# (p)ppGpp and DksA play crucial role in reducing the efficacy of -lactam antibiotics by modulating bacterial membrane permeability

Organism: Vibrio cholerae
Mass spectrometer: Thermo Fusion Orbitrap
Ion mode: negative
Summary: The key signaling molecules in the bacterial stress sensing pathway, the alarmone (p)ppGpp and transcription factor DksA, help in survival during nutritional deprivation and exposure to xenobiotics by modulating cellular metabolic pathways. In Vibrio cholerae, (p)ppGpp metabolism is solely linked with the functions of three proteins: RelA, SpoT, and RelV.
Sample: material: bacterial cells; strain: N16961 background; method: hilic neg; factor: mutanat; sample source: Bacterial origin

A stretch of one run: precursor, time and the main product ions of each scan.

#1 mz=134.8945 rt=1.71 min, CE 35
59.013 6
82.047 2
99.925 44
118.113 2
125.149 2
134.894 100

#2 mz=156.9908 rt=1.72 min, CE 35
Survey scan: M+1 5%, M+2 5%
59.014 100

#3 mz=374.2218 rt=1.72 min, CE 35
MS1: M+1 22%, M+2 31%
53.918 43
164.057 93
202.207 46
285.264 54
374.219 100

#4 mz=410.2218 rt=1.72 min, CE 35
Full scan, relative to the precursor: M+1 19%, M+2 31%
52.072 32
52.978 34
70.946 44
108.901 70
110.899 100
140.975 41
142.972 55
180.984 33
182.178 35
211.073 36
260.763 31
303.792 33
386.804 43

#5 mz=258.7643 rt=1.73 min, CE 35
80.051 12
84.111 11
87.095 11
108.902 100
110.899 79
159.819 10
162.060 11
178.146 11
203.783 12

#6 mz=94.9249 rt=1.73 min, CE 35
79.957 100
80.896 32
94.925 41

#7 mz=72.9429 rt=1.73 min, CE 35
53.218 100
65.212 97

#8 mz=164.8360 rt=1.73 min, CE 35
80.049 42
95.966 41
100.934 40
164.836 100

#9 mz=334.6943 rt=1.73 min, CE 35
70.896 13
108.902 77
110.899 100
149.990 15
178.189 12
189.857 12
209.000 13
247.284 14

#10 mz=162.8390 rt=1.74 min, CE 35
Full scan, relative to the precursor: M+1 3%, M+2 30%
53.038 16
73.351 15
76.072 18
88.395 14
94.758 14
162.838 100

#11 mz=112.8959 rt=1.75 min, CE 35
68.995 100
92.113 55
112.896 62

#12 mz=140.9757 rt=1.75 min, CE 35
59.014 100
70.945 4

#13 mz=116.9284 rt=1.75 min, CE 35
59.013 42
84.045 14
99.925 100
116.928 86

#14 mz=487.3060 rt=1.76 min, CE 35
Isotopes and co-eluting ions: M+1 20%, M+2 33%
63.983 12
110.897 15
263.198 12
381.362 11
478.541 14
487.306 100

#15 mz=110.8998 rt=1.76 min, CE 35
50.740 25
52.392 24
69.200 25
73.176 24
85.593 32
94.155 30
110.899 100

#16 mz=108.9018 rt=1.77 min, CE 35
63.856 19
72.658 14
74.455 16
92.057 16
97.240 15
108.902 100

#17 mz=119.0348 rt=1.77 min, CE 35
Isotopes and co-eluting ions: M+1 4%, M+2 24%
59.014 100

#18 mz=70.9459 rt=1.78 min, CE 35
50.218 73
51.359 73
51.644 75
52.472 79
52.806 73
54.824 76
56.645 76
59.958 90
60.072 78
60.218 78
60.369 78
60.997 76
61.114 77
61.614 73
62.032 88
64.343 87
64.377 92
66.953 100

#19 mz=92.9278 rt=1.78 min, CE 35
59.013 97
63.021 100
70.968 82
73.895 73
76.951 86
92.928 100

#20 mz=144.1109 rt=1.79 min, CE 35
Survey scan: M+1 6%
67.945 41
91.012 35
127.164 31
140.914 31
144.110 100

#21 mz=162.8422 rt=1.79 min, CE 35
75.038 16
93.076 15
157.020 16
162.838 100

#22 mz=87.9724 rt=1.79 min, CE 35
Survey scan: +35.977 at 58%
59.816 97
60.721 100
76.405 97

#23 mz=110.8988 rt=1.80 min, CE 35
60.249 23
87.937 22
88.706 25
110.898 100

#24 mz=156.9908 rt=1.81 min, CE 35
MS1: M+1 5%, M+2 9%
59.014 100
69.034 4

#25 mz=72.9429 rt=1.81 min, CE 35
52.216 95
52.686 99
55.363 100

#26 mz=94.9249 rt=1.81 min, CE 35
59.013 36
76.080 26
79.957 100

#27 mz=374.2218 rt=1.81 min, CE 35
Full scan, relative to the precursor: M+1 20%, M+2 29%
164.058 100
228.198 80
345.661 95
356.080 94
364.915 85

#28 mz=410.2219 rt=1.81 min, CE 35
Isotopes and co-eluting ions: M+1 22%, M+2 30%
70.946 100
72.943 50
87.972 78
89.969 39
108.901 36
110.899 54
111.134 34
123.949 41
125.946 50
140.975 71
142.973 71
153.860 32
195.976 43
210.948 42
238.207 32
248.115 31

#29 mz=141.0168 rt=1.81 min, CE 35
59.014 100
70.946 16
83.956 4
104.995 3
117.144 3

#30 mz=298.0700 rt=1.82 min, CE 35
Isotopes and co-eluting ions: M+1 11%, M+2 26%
50.223 73
51.375 80
54.458 73
58.790 78
61.589 90
69.155 100
69.495 74
79.721 77
80.286 88
83.889 85
85.589 85
98.302 87
111.403 100
161.718 95
162.464 87
278.016 91
